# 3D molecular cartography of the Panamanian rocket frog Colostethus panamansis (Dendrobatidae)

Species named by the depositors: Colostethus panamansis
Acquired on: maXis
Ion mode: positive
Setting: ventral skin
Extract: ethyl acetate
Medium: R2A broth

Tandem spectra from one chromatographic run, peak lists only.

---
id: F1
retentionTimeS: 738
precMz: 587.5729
data:
  - mz: 585.399
    y: 73
  - mz: 584.890
    y: 46
  - mz: 558.033
    y: 100
  - mz: 531.126
    y: 46
  - mz: 475.348
    y: 44
  - mz: 403.281
    y: 43
  - mz: 383.051
    y: 52
  - mz: 361.152
    y: 49
  - mz: 331.168
    y: 48
  - mz: 300.303
    y: 51
  - mz: 299.122
    y: 42
  - mz: 295.156
    y: 81
  - mz: 283.173
    y: 52
  - mz: 272.016
    y: 45
  - mz: 258.988
    y: 45
  - mz: 253.099
    y: 58
  - mz: 249.064
    y: 47
  - mz: 236.997
    y: 54
  - mz: 210.107
    y: 42
  - mz: 182.984
    y: 46
  - mz: 177.116
    y: 54
  - mz: 175.147
    y: 48
  - mz: 165.133
    y: 47
  - mz: 149.093
    y: 45
  - mz: 123.075
    y: 78
  - mz: 123.039
    y: 85
  - mz: 121.097
    y: 47
  - mz: 104.987
    y: 49

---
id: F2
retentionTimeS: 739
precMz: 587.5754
data:
  - mz: 586.037
    y: 58
  - mz: 585.399
    y: 49
  - mz: 584.296
    y: 41
  - mz: 543.346
    y: 49
  - mz: 541.251
    y: 41
  - mz: 537.310
    y: 46
  - mz: 513.239
    y: 44
  - mz: 469.227
    y: 47
  - mz: 445.263
    y: 41
  - mz: 442.197
    y: 47
  - mz: 422.251
    y: 51
  - mz: 410.188
    y: 43
  - mz: 371.088
    y: 42
  - mz: 309.125
    y: 56
  - mz: 297.033
    y: 47
  - mz: 280.959
    y: 40
  - mz: 279.147
    y: 53
  - mz: 273.058
    y: 42
  - mz: 237.003
    y: 100
  - mz: 233.128
    y: 40
  - mz: 202.182
    y: 48
  - mz: 175.033
    y: 63
  - mz: 164.996
    y: 43
  - mz: 151.046
    y: 55
  - mz: 137.052
    y: 46
  - mz: 133.106
    y: 48
  - mz: 126.051
    y: 41
  - mz: 123.081
    y: 49

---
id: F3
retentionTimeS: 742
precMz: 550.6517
data:
  - mz: 548.528
    y: 33
  - mz: 548.393
    y: 33
  - mz: 506.218
    y: 38
  - mz: 418.097
    y: 35
  - mz: 396.075
    y: 37
  - mz: 383.315
    y: 38
  - mz: 379.161
    y: 37
  - mz: 372.138
    y: 33
  - mz: 363.166
    y: 34
  - mz: 355.072
    y: 40
  - mz: 345.131
    y: 43
  - mz: 298.349
    y: 100
  - mz: 298.173
    y: 37
  - mz: 283.268
    y: 56
  - mz: 281.934
    y: 78
  - mz: 280.943
    y: 43
  - mz: 279.933
    y: 53
  - mz: 277.080
    y: 35
  - mz: 257.248
    y: 40
  - mz: 253.132
    y: 33
  - mz: 245.182
    y: 34
  - mz: 176.064
    y: 31
  - mz: 153.130
    y: 43
  - mz: 148.052
    y: 41
  - mz: 136.104
    y: 32
  - mz: 133.082
    y: 34
  - mz: 132.988
    y: 43
  - mz: 106.048
    y: 33

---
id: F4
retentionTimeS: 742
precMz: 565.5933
data:
  - mz: 563.600
    y: 5
  - mz: 505.226
    y: 4
  - mz: 504.999
    y: 4
  - mz: 477.238
    y: 4
  - mz: 338.211
    y: 4
  - mz: 331.124
    y: 5
  - mz: 329.344
    y: 4
  - mz: 328.343
    y: 6
  - mz: 327.335
    y: 23
  - mz: 326.159
    y: 4
  - mz: 320.025
    y: 4
  - mz: 312.309
    y: 6
  - mz: 311.313
    y: 14
  - mz: 310.311
    y: 74
  - mz: 309.331
    y: 17
  - mz: 300.303
    y: 4
  - mz: 299.306
    y: 29
  - mz: 287.133
    y: 4
  - mz: 284.286
    y: 4
  - mz: 283.281
    y: 19
  - mz: 282.278
    y: 100
  - mz: 281.293
    y: 7
  - mz: 259.119
    y: 4
  - mz: 258.973
    y: 5
  - mz: 251.100
    y: 4
  - mz: 248.025
    y: 4
  - mz: 211.077
    y: 4
  - mz: 211.005
    y: 4

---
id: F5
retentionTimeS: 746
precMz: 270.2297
data:
  - mz: 268.212
    y: 10
  - mz: 230.112
    y: 7
  - mz: 226.162
    y: 45
  - mz: 225.161
    y: 100
  - mz: 224.133
    y: 15
  - mz: 212.137
    y: 10
  - mz: 212.075
    y: 7
  - mz: 208.155
    y: 8
  - mz: 207.156
    y: 25
  - mz: 207.004
    y: 9
  - mz: 195.143
    y: 6
  - mz: 184.093
    y: 7
  - mz: 183.069
    y: 7
  - mz: 179.117
    y: 8
  - mz: 168.102
    y: 42
  - mz: 167.119
    y: 16
  - mz: 167.099
    y: 9
  - mz: 158.186
    y: 9
  - mz: 155.070
    y: 7
  - mz: 141.085
    y: 12
  - mz: 135.077
    y: 13
  - mz: 126.088
    y: 16
  - mz: 120.074
    y: 6
  - mz: 112.079
    y: 7
  - mz: 110.066
    y: 10
  - mz: 109.090
    y: 5
  - mz: 98.060
    y: 27
  - mz: 95.088
    y: 12

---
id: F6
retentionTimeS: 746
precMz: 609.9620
data:
  - mz: 608.281
    y: 21
  - mz: 574.173
    y: 22
  - mz: 572.154
    y: 22
  - mz: 566.579
    y: 17
  - mz: 563.386
    y: 20
  - mz: 528.173
    y: 17
  - mz: 517.270
    y: 18
  - mz: 429.277
    y: 17
  - mz: 371.100
    y: 23
  - mz: 359.030
    y: 31
  - mz: 356.072
    y: 47
  - mz: 355.074
    y: 100
  - mz: 349.259
    y: 21
  - mz: 305.041
    y: 17
  - mz: 277.142
    y: 17
  - mz: 252.974
    y: 17
  - mz: 251.132
    y: 23
  - mz: 236.995
    y: 30
  - mz: 233.177
    y: 50
  - mz: 223.068
    y: 30
  - mz: 203.125
    y: 22
  - mz: 186.125
    y: 18
  - mz: 175.129
    y: 29
  - mz: 154.967
    y: 29
  - mz: 134.049
    y: 17
  - mz: 131.043
    y: 17
  - mz: 117.105
    y: 19
  - mz: 115.078
    y: 17

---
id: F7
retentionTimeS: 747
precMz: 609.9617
data:
  - mz: 608.275
    y: 25
  - mz: 588.407
    y: 19
  - mz: 563.307
    y: 20
  - mz: 549.234
    y: 19
  - mz: 416.255
    y: 23
  - mz: 395.168
    y: 19
  - mz: 371.102
    y: 18
  - mz: 355.069
    y: 100
  - mz: 300.070
    y: 42
  - mz: 299.060
    y: 43
  - mz: 293.163
    y: 25
  - mz: 291.214
    y: 25
  - mz: 285.007
    y: 29
  - mz: 271.010
    y: 20
  - mz: 239.092
    y: 49
  - mz: 237.112
    y: 25
  - mz: 237.010
    y: 25
  - mz: 233.173
    y: 38
  - mz: 225.041
    y: 21
  - mz: 224.061
    y: 18
  - mz: 223.061
    y: 22
  - mz: 181.085
    y: 23
  - mz: 175.129
    y: 98
  - mz: 165.076
    y: 21
  - mz: 157.110
    y: 21
  - mz: 132.983
    y: 22
  - mz: 117.094
    y: 47
  - mz: 115.077
    y: 20

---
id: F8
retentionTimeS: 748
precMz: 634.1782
data:
  - mz: 432.092
    y: 16
  - mz: 431.086
    y: 18
  - mz: 375.081
    y: 26
  - mz: 373.102
    y: 33
  - mz: 362.025
    y: 29
  - mz: 361.031
    y: 29
  - mz: 360.031
    y: 27
  - mz: 359.074
    y: 53
  - mz: 358.071
    y: 80
  - mz: 357.069
    y: 100
  - mz: 356.068
    y: 51
  - mz: 355.071
    y: 25
  - mz: 304.025
    y: 19
  - mz: 302.053
    y: 15
  - mz: 301.058
    y: 59
  - mz: 300.059
    y: 62
  - mz: 299.058
    y: 33
  - mz: 298.079
    y: 16
  - mz: 287.012
    y: 29
  - mz: 286.018
    y: 19
  - mz: 285.007
    y: 44
  - mz: 282.058
    y: 17
  - mz: 228.048
    y: 16
  - mz: 227.039
    y: 16
  - mz: 226.041
    y: 37
  - mz: 225.062
    y: 75
  - mz: 224.068
    y: 25
  - mz: 223.063
    y: 44

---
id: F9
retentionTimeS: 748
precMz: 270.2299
data:
  - mz: 230.142
    y: 4
  - mz: 227.166
    y: 4
  - mz: 226.166
    y: 15
  - mz: 226.144
    y: 21
  - mz: 225.162
    y: 100
  - mz: 224.122
    y: 13
  - mz: 223.111
    y: 5
  - mz: 221.141
    y: 5
  - mz: 215.138
    y: 5
  - mz: 208.152
    y: 5
  - mz: 207.147
    y: 18
  - mz: 198.108
    y: 5
  - mz: 185.121
    y: 4
  - mz: 181.098
    y: 5
  - mz: 178.024
    y: 5
  - mz: 177.141
    y: 4
  - mz: 169.092
    y: 8
  - mz: 168.103
    y: 37
  - mz: 167.117
    y: 9
  - mz: 164.048
    y: 4
  - mz: 159.112
    y: 5
  - mz: 155.069
    y: 5
  - mz: 140.104
    y: 11
  - mz: 140.018
    y: 5
  - mz: 133.179
    y: 5
  - mz: 126.090
    y: 5
  - mz: 112.074
    y: 4
  - mz: 98.060
    y: 20

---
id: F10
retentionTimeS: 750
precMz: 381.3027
data:
  - mz: 379.269
    y: 23
  - mz: 337.246
    y: 43
  - mz: 337.222
    y: 19
  - mz: 336.229
    y: 100
  - mz: 322.199
    y: 12
  - mz: 320.184
    y: 11
  - mz: 292.176
    y: 14
  - mz: 291.166
    y: 98
  - mz: 279.175
    y: 41
  - mz: 263.141
    y: 19
  - mz: 243.745
    y: 12
  - mz: 237.118
    y: 12
  - mz: 236.117
    y: 33
  - mz: 225.160
    y: 41
  - mz: 207.144
    y: 14
  - mz: 207.114
    y: 26
  - mz: 188.070
    y: 16
  - mz: 180.103
    y: 21
  - mz: 178.090
    y: 21
  - mz: 168.092
    y: 12
  - mz: 165.067
    y: 12
  - mz: 164.068
    y: 12
  - mz: 163.072
    y: 17
  - mz: 159.038
    y: 12
  - mz: 149.022
    y: 11
  - mz: 126.092
    y: 35
  - mz: 112.075
    y: 23
  - mz: 102.978
    y: 13

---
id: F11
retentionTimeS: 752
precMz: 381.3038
data:
  - mz: 379.271
    y: 34
  - mz: 337.231
    y: 36
  - mz: 336.227
    y: 100
  - mz: 321.160
    y: 14
  - mz: 321.131
    y: 19
  - mz: 309.113
    y: 15
  - mz: 306.232
    y: 19
  - mz: 293.191
    y: 27
  - mz: 292.163
    y: 18
  - mz: 291.171
    y: 85
  - mz: 279.170
    y: 38
  - mz: 278.166
    y: 15
  - mz: 250.080
    y: 17
  - mz: 237.109
    y: 17
  - mz: 236.127
    y: 27
  - mz: 235.119
    y: 18
  - mz: 234.111
    y: 49
  - mz: 206.123
    y: 38
  - mz: 196.073
    y: 16
  - mz: 180.100
    y: 33
  - mz: 178.084
    y: 27
  - mz: 163.085
    y: 15
  - mz: 134.100
    y: 18
  - mz: 130.063
    y: 18
  - mz: 126.096
    y: 22
  - mz: 125.094
    y: 16
  - mz: 112.075
    y: 37
  - mz: 111.080
    y: 20

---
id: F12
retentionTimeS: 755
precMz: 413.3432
data:
  - mz: 394.199
    y: 36
  - mz: 386.230
    y: 31
  - mz: 368.238
    y: 47
  - mz: 355.185
    y: 34
  - mz: 354.087
    y: 35
  - mz: 351.286
    y: 34
  - mz: 351.180
    y: 42
  - mz: 348.190
    y: 36
  - mz: 336.057
    y: 39
  - mz: 329.083
    y: 48
  - mz: 323.157
    y: 38
  - mz: 308.257
    y: 43
  - mz: 299.118
    y: 36
  - mz: 280.138
    y: 34
  - mz: 266.131
    y: 100
  - mz: 251.053
    y: 34
  - mz: 216.075
    y: 53
  - mz: 193.087
    y: 32
  - mz: 182.060
    y: 48
  - mz: 181.078
    y: 43
  - mz: 175.971
    y: 40
  - mz: 167.074
    y: 38
  - mz: 149.056
    y: 42
  - mz: 131.103
    y: 60
  - mz: 131.006
    y: 47
  - mz: 115.078
    y: 40
  - mz: 99.044
    y: 48
